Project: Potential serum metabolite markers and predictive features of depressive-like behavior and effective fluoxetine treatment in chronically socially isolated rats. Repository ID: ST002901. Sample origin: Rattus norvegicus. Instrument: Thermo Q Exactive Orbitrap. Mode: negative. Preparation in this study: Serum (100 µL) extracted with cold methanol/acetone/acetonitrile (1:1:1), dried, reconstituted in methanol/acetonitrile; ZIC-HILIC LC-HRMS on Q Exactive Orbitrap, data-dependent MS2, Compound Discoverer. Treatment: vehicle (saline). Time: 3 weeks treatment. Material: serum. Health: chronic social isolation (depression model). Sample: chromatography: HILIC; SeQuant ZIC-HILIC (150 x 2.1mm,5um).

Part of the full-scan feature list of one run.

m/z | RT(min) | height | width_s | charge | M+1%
260.0233 | 2.82 | 4.5e4 | 23 | - | -
157.8729 | 2.82 | 4.5e4 | 23 | - | -
173.0464 | 2.82 | 4.5e4 | 23 | - | -
233.1034 | 2.82 | 4.3e4 | 26 | - | -
181.0186 | 2.82 | 3.7e4 | 49 | - | -
264.9847 | 2.82 | 3.4e4 | 16 | - | -
166.0155 | 2.82 | 2.8e4 | 45 | - | -
122.0010 | 2.82 | 2.6e4 | 52 | - | -
143.0725 | 2.82 | 2.5e4 | 36 | - | -
680.4023 | 2.87 | 5.5e5 | 13 | 1 | 38
208.0655 | 2.87 | 5.1e5 | 16 | - | -
347.1170 | 2.87 | 3.6e5 | 16 | 1 | 20
708.4336 | 2.87 | 3.4e5 | 13 | 1 | 40
247.0282 | 2.87 | 2.3e5 | 16 | - | -
253.0929 | 2.87 | 2.0e5 | 13 | - | -
494.2582 | 2.87 | 1.8e5 | 13 | 1 | 23
200.0207 | 2.87 | 1.6e5 | 10 | - | -
549.3432 | 2.87 | 1.4e5 | 16 | - | -
254.0128 | 2.87 | 7.5e4 | 13 | - | -
352.1225 | 2.87 | 4.7e4 | 16 | - | -
736.4641 | 2.87 | 4.1e4 | 16 | - | -
122.0260 | 2.87 | 3.8e4 | 32 | - | -
210.0613 | 2.87 | 2.8e4 | 13 | - | -
185.1191 | 2.87 | 2.7e4 | 20 | - | -
133.0307 | 2.93 | 4.7e5 | 16 | 1 | 10
456.0607 | 2.93 | 4.4e5 | 16 | - | -
128.0406 | 2.93 | 3.2e5 | 19 | - | -
227.9611 | 2.93 | 1.8e5 | 19 | - | -
426.0500 | 2.93 | 1.7e5 | 10 | - | -
89.0480 | 2.93 | 1.6e5 | 16 | - | -
523.3274 | 2.93 | 1.5e5 | 16 | 1 | 22
188.9504 | 2.93 | 1.4e5 | 59 | - | -
128.0430 | 2.93 | 1.3e5 | 19 | - | -
529.1592 | 2.93 | 1.2e5 | 13 | - | -
108.0467 | 2.93 | 1.1e5 | 16 | - | -
246.9916 | 2.93 | 9.5e4 | 16 | - | -
68.2532 | 2.93 | 9.2e4 | 16 | - | -
149.0616 | 2.93 | 8.9e4 | 16 | - | -
292.1224 | 2.93 | 6.1e4 | 23 | - | -
174.0415 | 2.93 | 4.3e4 | 13 | - | -
